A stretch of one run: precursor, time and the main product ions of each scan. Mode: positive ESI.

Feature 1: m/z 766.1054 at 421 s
#mass,Intensity
723.506,13
625.522,100
603.551,3
591.532,2
339.294,6
330.283,3
186.080,6
185.080,5
184.071,14
164.008,5

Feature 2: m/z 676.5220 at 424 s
#mass,Intensity
676.528,100
659.537,3
658.524,2
658.513,5
535.502,9
436.281,2
364.262,17
313.274,43
285.248,5
279.269,2

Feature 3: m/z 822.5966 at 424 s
#mass,Intensity
822.604,100
764.611,63
763.602,9
763.525,4
681.575,18
680.575,3
639.530,3
633.584,3
185.076,2
184.073,6

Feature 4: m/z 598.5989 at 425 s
#mass,Intensity
598.605,89
535.529,17
535.506,17
59.063,100

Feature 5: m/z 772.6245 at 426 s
#mass,Intensity
631.558,100
630.551,17
629.553,10
184.073,10

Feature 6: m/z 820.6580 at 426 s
#mass,Intensity
762.604,98
679.568,100
393.338,7
184.073,13

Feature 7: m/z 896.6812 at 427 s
#mass,Intensity
896.693,22
838.634,100
813.621,20
812.626,2
184.073,8

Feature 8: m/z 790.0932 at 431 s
#mass,Intensity
787.101,3
525.375,1
186.078,2
185.076,25
184.073,100
166.062,1
125.000,6
86.097,3

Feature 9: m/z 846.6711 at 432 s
#mass,Intensity
846.664,26
788.617,100
705.583,3
184.073,10

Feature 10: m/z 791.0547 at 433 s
#mass,Intensity
788.100,3
186.077,12
185.076,30
184.073,100
124.999,5
86.097,2

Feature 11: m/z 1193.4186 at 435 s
#mass,Intensity
1193.401,75
814.636,29
811.650,4
811.603,13
810.601,100
789.614,15
788.621,93
784.576,3
751.527,11
184.071,9

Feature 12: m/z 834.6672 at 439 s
#mass,Intensity
776.619,100
775.578,8
775.545,6
775.515,7
747.574,16
693.584,53
651.552,13
651.530,9
606.560,13
184.072,20

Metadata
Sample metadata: method: positive mode QTOF lipidomics; run type: pooled QC
Dataset: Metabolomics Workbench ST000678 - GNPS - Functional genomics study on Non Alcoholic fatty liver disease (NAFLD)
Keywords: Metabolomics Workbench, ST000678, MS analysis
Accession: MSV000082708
